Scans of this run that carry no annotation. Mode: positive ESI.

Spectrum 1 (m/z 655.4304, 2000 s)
226.2134:10 227.2895:8 228.1762:8 255.2917:11 309.3760:10 311.2936:7 313.2368:7 328.3234:12 337.2678:9 367.3600:11 369.3752:9 371.3798:9 381.3744:11 429.3748:7 529.3563:15 543.5711:7 581.4868:8 595.5180:11 597.4721:43 599.2894:24 637.6870:50 638.5101:100

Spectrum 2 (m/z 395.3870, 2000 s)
95.0850:54 97.1006:64 109.1007:100 111.1164:76 121.1007:13 123.1164:93 125.1320:26 127.1114:21 135.1163:14 137.1322:53 149.1320:32 151.1477:96 163.1476:13 165.1632:37 177.1634:19 179.1789:14 191.1789:32 193.1945:16 233.2258:15 253.2519:13 377.3764:20 395.3852:39

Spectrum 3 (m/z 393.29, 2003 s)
109.1004:13 113.0947:29 123.1024:14 137.1819:7 149.0236:64 149.9884:49 151.0357:42 165.1114:9 167.0296:11 168.0002:9 169.1023:12 249.2036:6 262.1249:8 263.1340:13 279.1984:14 280.1634:45 281.1478:62 335.3430:57 337.3122:11 357.4115:13 375.3088:100 376.2208:77

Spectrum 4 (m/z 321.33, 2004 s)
109.1264:6 111.0998:12 123.0799:10 125.1530:9 137.1601:7 149.0957:7 153.1861:6 165.1186:5 177.2013:12 179.2288:5 191.2340:7 195.1879:12 205.2614:8 219.2746:9 220.1577:5 223.2140:5 225.2021:11 247.2493:5 265.2515:6 279.1601:5 303.2939:100 304.3101:8

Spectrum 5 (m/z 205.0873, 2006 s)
98.8642:26 105.1024:26 106.0668:21 107.0854:27 109.1013:30 121.1005:58 135.0798:52 135.1163:57 149.0587:38 149.1325:56 163.1115:52 163.1497:28 178.8448:26 189.1672:23 197.9602:23 205.0868:100

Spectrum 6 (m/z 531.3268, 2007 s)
213.0308:4 269.0933:3 292.2014:7 307.1085:6 363.1640:27 419.1971:100 475.2593:31

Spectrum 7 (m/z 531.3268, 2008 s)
419.2367:9 475.2924:100 513.4634:5

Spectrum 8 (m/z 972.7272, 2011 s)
227.1198:100 255.1439:4 271.1180:5 359.1621:7 955.6860:10

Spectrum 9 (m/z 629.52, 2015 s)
341.3046:2 363.2730:3 431.3353:30 461.3334:4 475.3980:11 487.3976:4 500.4057:2 517.3957:48 543.4599:11 557.4749:2 614.4972:2 629.5206:100

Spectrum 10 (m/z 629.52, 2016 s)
341.3088:10 342.3035:3 431.3302:20 461.3266:5 475.3953:5 476.4042:4 487.3741:8 517.3619:100 518.3513:14 543.4665:15 612.5221:4 629.5122:6

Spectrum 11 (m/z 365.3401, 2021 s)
95.0850:66 97.1007:38 109.1008:100 111.1165:34 113.0592:90 121.1008:27 123.0803:36 123.1165:96 127.0751:25 135.1167:20 137.0958:39 137.1322:69 141.0907:20 151.1114:24 151.1478:51 155.1064:38 165.1268:23 165.1631:26 179.1427:23 320.2938:19 347.3291:28 365.3435:73

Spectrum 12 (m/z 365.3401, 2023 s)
123.1296:12 137.1056:9 165.1888:9 169.1269:8 179.1964:9 183.1191:11 197.2312:10 207.2571:9 211.2312:11 221.2151:6 225.2262:16 235.2850:5 239.2232:16 253.2463:14 267.2385:14 281.2290:21 291.3176:8 295.3629:13 307.2453:6 309.2757:15 319.3328:18 347.3665:100

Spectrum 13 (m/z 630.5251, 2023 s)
363.2723:1 364.2789:1 431.3344:1 432.3381:2 433.3414:1 475.3976:2 476.4045:6 477.4075:3 517.3933:1 518.4021:11 519.4058:10 544.4641:1 545.4662:1 558.4791:1 615.5078:1 616.5091:1 630.5276:100

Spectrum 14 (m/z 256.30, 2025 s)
137.1281:13 139.1713:7 143.1482:3 169.2052:6 196.1057:6 199.1004:5 201.1275:9 203.1761:35 210.2617:3 221.2200:100 228.2754:5 238.2392:33 239.2134:98

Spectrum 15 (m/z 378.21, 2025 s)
95.0847:47 99.0616:36 109.1004:66 113.9029:47 123.1156:76 132.9869:41 322.1273:73 336.3578:46 360.3258:100 376.3333:42

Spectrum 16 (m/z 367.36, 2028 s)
95.1326:7 109.1469:8 111.1249:6 123.1172:9 137.1111:11 149.1257:5 151.1999:6 165.2041:5 205.2217:4 207.2470:4 233.2536:4 255.1380:5 283.2608:7 291.2024:5 297.3155:4 309.3784:16 311.1862:19 322.2647:4 331.3202:24 339.3026:12 349.3563:100 350.3046:6

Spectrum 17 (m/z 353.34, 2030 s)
95.0849:39 97.1006:40 107.0850:18 109.1007:100 111.1164:42 121.1007:26 123.1165:57 125.0958:38 125.1321:19 127.1111:12 135.1166:18 137.1322:29 149.1320:67 151.1478:48 163.1476:18 165.1632:11 167.1428:17 191.1791:25 277.2888:13 317.3198:16 335.3302:23 353.3351:99

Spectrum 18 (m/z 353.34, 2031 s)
83.0760:5 109.0856:14 111.0961:9 123.0926:17 125.0876:16 135.1703:4 139.1309:8 149.1049:22 151.1516:13 167.1940:8 177.1248:10 191.1493:27 205.2216:6 207.2018:5 209.2248:6 233.2657:8 239.1955:5 279.3131:5 295.3036:6 317.3035:52 335.3355:100 336.3095:18

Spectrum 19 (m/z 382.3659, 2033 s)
95.0849:6 97.1005:3 109.1007:5 116.0701:3 123.1165:3 282.3148:9 322.3456:11 323.3299:33 336.3613:9 354.3721:100 364.3289:4

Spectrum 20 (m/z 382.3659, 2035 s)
323.3657:4 354.3849:100 355.2189:4 364.3764:28

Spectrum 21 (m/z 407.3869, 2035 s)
95.0851:36 97.1006:19 99.0800:9 109.1008:78 111.1164:29 121.1006:12 123.1166:100 125.1320:10 135.1164:10 136.9725:10 137.1323:37 149.1321:14 151.1479:30 163.1482:12 165.1634:16 177.1627:9 179.1794:7 191.1786:9 349.3461:19 351.2291:6 365.3772:20 389.3755:13

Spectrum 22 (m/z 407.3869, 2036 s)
109.1260:10 123.0715:20 149.0863:4 163.1372:4 165.1457:7 182.9459:4 193.1564:5 205.1640:3 233.2018:4 265.2472:4 275.2488:3 277.1167:7 295.0554:24 305.2283:3 347.3774:3 349.3324:19 351.3012:7 363.3351:3 365.3491:4 371.3232:14 389.3420:100 390.3225:4

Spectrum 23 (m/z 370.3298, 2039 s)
323.3541:5 324.3496:5 328.3196:5 334.3051:19 335.3355:6 352.3565:100 353.2879:5

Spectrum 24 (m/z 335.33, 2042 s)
95.0849:69 97.0643:23 97.1006:41 107.0851:37 109.1008:100 111.0801:22 111.1163:37 121.1008:44 123.1165:83 125.0958:51 135.1166:28 137.1321:34 139.1110:17 149.1321:45 151.1476:23 153.1273:11 163.1477:16 165.1637:14 167.1425:34 177.1632:12 181.1582:12 191.1788:18

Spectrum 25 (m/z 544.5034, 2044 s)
140.1022:3 405.3939:40 406.4874:3 431.4267:9 432.4054:100 433.5176:15 488.3650:8 489.4174:8 501.5327:5 526.4950:6 527.5007:6 544.4992:77

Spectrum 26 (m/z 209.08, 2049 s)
149.0135:82 151.1460:4 167.1840:43 182.2084:5 191.0518:100

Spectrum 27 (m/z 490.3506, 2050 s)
151.1547:7 329.2302:12 378.3401:5 434.2943:6 445.3177:3 455.1625:20 472.4219:35 473.3103:100

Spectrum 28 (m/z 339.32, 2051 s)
109.1241:5 123.0940:5 125.0518:3 137.0983:6 193.2029:4 207.2432:4 209.1877:4 225.2541:9 227.2632:4 237.0431:3 257.2489:3 283.3139:11 293.2443:6 303.3299:28 304.2476:3 321.3340:100 322.3551:9

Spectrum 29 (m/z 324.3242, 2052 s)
93.0693:1 95.0850:3 97.0644:1 97.1007:3 107.0852:1 109.1008:2 111.0800:1 111.1164:2 121.1006:1 123.1166:2 125.0960:1 135.1165:2 137.1324:1 149.1322:1 163.1479:1 282.3141:1 283.3194:1 289.2883:2 307.2986:10 324.3254:100

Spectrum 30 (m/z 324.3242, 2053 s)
97.1155:6 125.1573:3 135.1386:7 137.0945:13 139.0957:5 149.1173:7 157.1869:3 165.1771:4 181.2283:5 191.2277:4 193.2454:4 249.2874:4 257.3126:11 267.2745:4 269.3359:9 279.2686:5 280.2158:4 289.3091:47 293.1773:6 307.3321:100 308.3002:10

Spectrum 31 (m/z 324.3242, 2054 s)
95.1114:7 109.1439:3 111.1454:5 135.1469:7 137.1766:3 149.1702:4 163.1658:4 165.1962:3 170.2124:4 184.1907:5 198.2253:8 223.2670:4 226.2515:9 279.2200:55 282.2947:46 289.3140:62 293.1821:3 307.3067:100

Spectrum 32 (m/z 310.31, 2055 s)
110.1171:6 111.1333:10 123.1638:8 128.1507:8 141.1551:7 142.1720:9 166.1457:7 170.2119:23 179.1927:5 181.2061:10 212.2163:59 226.2772:100 227.2239:6 252.1472:11 254.2736:87 255.2959:6 268.2882:27 275.2780:25 278.2875:7 282.8748:9 292.2295:75 293.3072:74

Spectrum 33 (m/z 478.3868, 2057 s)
123.1431:3 151.1731:4 300.3594:57 365.3957:3 391.2942:7 422.4499:4 423.3428:4 433.4561:6 442.5306:6 446.3696:3 459.6807:13 460.5405:76 461.3672:100

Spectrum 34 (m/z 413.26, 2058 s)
167.1513:8 171.0391:9 189.1354:8 217.2000:13 223.1711:7 245.2170:7 273.2474:8 282.8257:7 287.2195:10 301.1517:100 302.2501:18 329.3488:11 339.1349:8 353.4296:14 356.3572:9 357.3681:62 366.3896:19 369.3474:6 377.1719:7 394.3530:20 395.3620:94 396.4140:24

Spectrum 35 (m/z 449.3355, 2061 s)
109.1078:3 123.0771:12 125.1678:5 137.0522:4 151.1841:5 165.1645:4 193.1325:4 209.1963:5 240.2179:3 307.3708:4 375.3307:5 389.4794:8 391.2849:10 393.3471:4 403.3750:5 413.4081:14 431.3711:100 432.3243:5

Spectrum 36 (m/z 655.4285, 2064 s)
297.3212:10 339.3672:7 342.3369:7 369.1985:6 371.4340:12 373.4013:7 507.5441:9 529.4373:8 543.3892:100 567.6135:21 579.5475:7 581.5675:9 592.5839:10 595.4432:11 597.5430:52 599.4018:19 609.7162:6 618.8693:8 619.5941:7 627.4479:9 637.5042:54 638.4853:83

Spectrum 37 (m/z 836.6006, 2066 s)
227.2052:100 487.4926:4 651.6539:87 819.5452:24

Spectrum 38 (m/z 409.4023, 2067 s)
95.0849:54 97.1006:53 99.0800:8 109.1007:87 111.1164:57 121.1006:10 123.1164:100 125.1320:23 127.1116:8 135.1166:11 137.1321:49 141.1267:9 149.1320:18 151.1476:43 163.1480:15 165.1635:24 179.1794:9 191.1786:10 193.1946:9 219.2106:7 297.1844:7 353.2603:23

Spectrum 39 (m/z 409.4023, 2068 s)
95.0599:6 109.1065:12 111.1028:7 123.1388:20 137.1792:7 151.1932:13 153.1454:4 191.1583:4 193.1052:9 207.2260:5 249.2830:4 267.3060:6 293.3289:4 297.1645:4 307.3121:4 335.4072:4 349.4273:4 351.4033:5 353.3053:10 373.4402:16 391.4108:100

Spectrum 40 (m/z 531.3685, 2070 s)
419.2317:5 433.4960:3 457.3634:6 473.4867:6 475.2794:100 486.1327:7 489.4520:6 495.7553:3 513.3752:70 514.3924:7

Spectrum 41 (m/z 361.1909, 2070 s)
249.0670:22 305.1292:81 361.1918:100

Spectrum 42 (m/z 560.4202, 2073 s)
227.1542:6 250.1527:10 371.2968:7 413.3629:5 417.3625:7 441.3987:5 442.3466:10 473.3173:100 476.3792:11 498.5373:5 500.4579:6 502.5520:11 503.3836:12 504.4683:23 514.2471:10 515.3702:16 524.4781:6 525.3497:13 532.6680:5 541.5519:31 542.5253:67 543.4363:46

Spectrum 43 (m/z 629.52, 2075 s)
363.2733:2 431.3355:22 461.3336:3 475.3983:7 487.3978:3 517.3959:43 543.4600:8 614.4979:2 629.5212:100

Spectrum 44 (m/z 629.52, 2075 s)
364.3381:3 431.3834:19 461.3722:5 475.4575:3 487.4340:7 517.4441:100 543.4872:16

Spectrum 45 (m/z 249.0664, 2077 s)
81.0920:4 85.0317:3 109.0620:19 121.1155:9 125.1343:6 135.1248:5 137.1587:20 141.1069:4 149.0594:25 151.9627:5 153.1514:5 159.1660:5 173.1656:4 175.1626:20 176.1316:9 179.1987:22 203.1474:27 207.2484:6 231.1562:100 231.8583:6

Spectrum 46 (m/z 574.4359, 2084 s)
227.2210:10 255.2521:20 292.2577:8 413.3631:11 434.1460:8 461.3065:14 462.4039:22 473.4300:27 493.4487:8 514.5386:15 515.4507:13 516.4796:31 517.5388:21 518.4647:21 529.4108:76 530.3995:12 538.8144:19 539.4961:32 556.0137:32 556.6634:100 557.5723:38 565.7788:22

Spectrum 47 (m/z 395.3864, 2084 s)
95.0850:47 97.1007:55 109.1008:100 111.1164:61 121.1008:16 123.1165:87 125.1321:19 127.1115:17 135.1166:17 137.1322:49 149.1320:31 151.1477:66 163.1479:17 165.1633:31 169.1582:11 177.1634:18 191.1791:32 193.1945:10 309.3152:11 335.3299:14 377.3762:24 395.3866:40

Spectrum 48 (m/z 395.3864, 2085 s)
109.0867:14 123.1249:9 137.1441:8 149.0711:4 151.1227:14 177.2280:5 191.1903:10 193.1936:8 233.2642:8 235.2637:4 251.2096:3 267.2931:5 275.2817:4 293.3048:4 307.3738:4 335.3297:9 337.3068:3 339.2838:5 354.4264:11 359.3722:21 377.4003:100 378.3258:6

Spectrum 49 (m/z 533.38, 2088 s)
391.4603:3 431.4272:4 445.4503:5 447.3744:3 451.5527:3 457.3185:4 471.6572:4 474.3744:19 475.4612:26 477.3539:16 487.5344:8 488.4055:5 491.5923:3 497.4910:10 498.2858:5 501.5916:3 505.5097:7 515.4944:100 516.5635:16

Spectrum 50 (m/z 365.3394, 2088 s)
95.0850:55 97.1007:28 109.1007:78 111.1163:25 113.0592:100 123.0800:33 123.1165:87 127.0749:33 137.0957:38 137.1322:74 141.0906:24 151.1115:26 151.1477:64 155.1064:43 165.1271:23 165.1636:29 169.1218:22 179.1425:26 179.1790:24 197.1532:22 347.3292:31 365.3399:64

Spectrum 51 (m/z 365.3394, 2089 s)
123.0772:9 137.1419:11 151.1150:10 165.1412:8 169.1059:11 183.1398:12 193.1690:7 197.1980:14 207.2236:11 211.1211:17 225.1752:20 235.2377:7 239.2926:25 253.2133:19 267.2060:20 281.2296:26 291.2737:11 295.2550:18 309.2956:15 319.3252:32 329.3524:14 347.3389:100

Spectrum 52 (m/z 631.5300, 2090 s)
363.2734:1 364.2778:1 431.3353:2 432.3384:7 433.3411:3 462.3366:1 475.3981:2 476.4024:6 477.4046:3 488.3996:1 489.4030:1 501.4110:1 502.4135:1 517.3956:2 518.4000:15 519.4028:14 544.4639:2 545.4664:3 558.4779:1 615.5032:1 616.5074:1 631.5286:100

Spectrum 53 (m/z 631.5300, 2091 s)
431.4303:7 432.3918:15 433.3749:8 462.4093:4 475.4646:4 476.4973:9 477.4757:4 488.4789:5 489.4604:4 517.5178:18 518.4820:100 519.4340:74 544.5115:12 545.5116:11

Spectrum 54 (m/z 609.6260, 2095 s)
298.3019:18 312.3006:100 355.0178:12 553.2840:10 591.4105:7 592.4342:9 597.9238:4

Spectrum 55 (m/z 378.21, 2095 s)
95.0851:73 123.1165:100 148.9140:51 191.1809:54 193.7705:60 242.8312:50 297.7627:60 323.3055:49 341.9934:58 354.0119:54 360.3342:74 361.3130:64 372.1366:49

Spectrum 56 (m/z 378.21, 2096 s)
97.1319:23 99.0378:10 101.1182:8 109.1424:12 113.0799:14 115.1273:17 139.0758:9 141.1201:13 180.1524:9 191.1476:10 280.0651:11 294.3021:8 310.8690:8 318.2701:12 320.2389:9 322.2964:10 332.3510:13 336.4115:13 343.2470:11 360.3413:100 361.2621:59 363.2809:10

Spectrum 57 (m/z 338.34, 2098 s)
97.1327:3 184.2199:3 198.2549:3 212.1349:4 226.2543:5 240.2746:5 254.2795:5 268.2663:6 282.2743:4 303.3322:51 321.3445:100

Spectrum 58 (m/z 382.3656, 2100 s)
284.3362:9 322.3948:7 323.3825:15 324.3977:10 327.2202:4 352.3748:6 354.3974:100 355.2284:3 364.3748:90 365.4327:16

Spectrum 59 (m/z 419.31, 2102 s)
85.1004:22 127.0940:77 141.1306:15 149.0715:14 167.0061:14 246.9748:4 261.1006:26 265.2289:5 275.0943:94 279.1990:24 289.2368:10 293.1603:77 307.2406:8 349.2955:4 359.3659:4 361.2808:7 362.2180:32 363.2019:100 383.4177:5 401.3369:52 402.3265:11 419.3093:45

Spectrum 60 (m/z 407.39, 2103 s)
95.1236:5 109.1060:12 123.0784:17 137.0744:6 151.1360:10 165.1274:9 177.1044:3 183.1107:3 191.1777:5 265.2525:4 267.2609:3 277.2040:4 295.0647:15 347.3536:4 349.3707:22 351.3458:3 365.4480:6 371.3043:12 389.3567:100 390.3519:6

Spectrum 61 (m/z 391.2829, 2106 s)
113.0961:32 148.9973:100 166.9881:17 261.1220:15 279.1148:89 373.3305:8

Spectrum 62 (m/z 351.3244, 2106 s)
95.0851:58 97.1008:34 109.1009:85 111.1165:32 113.0593:28 123.1166:81 137.0960:18 137.1323:100 141.0908:17 151.1479:46 165.1270:23 165.1637:30 179.1430:20 179.1793:30 183.1377:59 189.1634:17 193.1583:16 207.1742:23 249.2213:22 315.3042:20 333.3145:52 351.3231:67

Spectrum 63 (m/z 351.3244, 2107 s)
109.1335:5 123.1411:8 137.1130:7 151.0927:6 165.2109:8 179.2143:7 183.1779:8 193.1683:5 197.1308:8 207.2153:11 211.1990:7 221.2231:7 225.2120:10 239.2233:10 249.2674:9 253.2466:13 267.2349:19 281.2566:10 295.2738:6 305.3055:11 315.3439:12 333.3633:100

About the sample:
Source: Homo sapiens
Acquired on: LTQ Orbitrap Velos
Preparation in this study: MPLEx chloroform/methanol extraction, lipid (organic) phase analysed by LC-MS/MS on LTQ Orbitrap Velos, HSS T3 column, positive mode.
Sample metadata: material: primary human microvascular endothelial cells; extract: MPLEx chloroform phase (lipids); treatment: icMERS-CoV infection; method: lipidomics, positive mode, HSS T3 column, LTQ Orbitrap Velos; time: 12 h
Study: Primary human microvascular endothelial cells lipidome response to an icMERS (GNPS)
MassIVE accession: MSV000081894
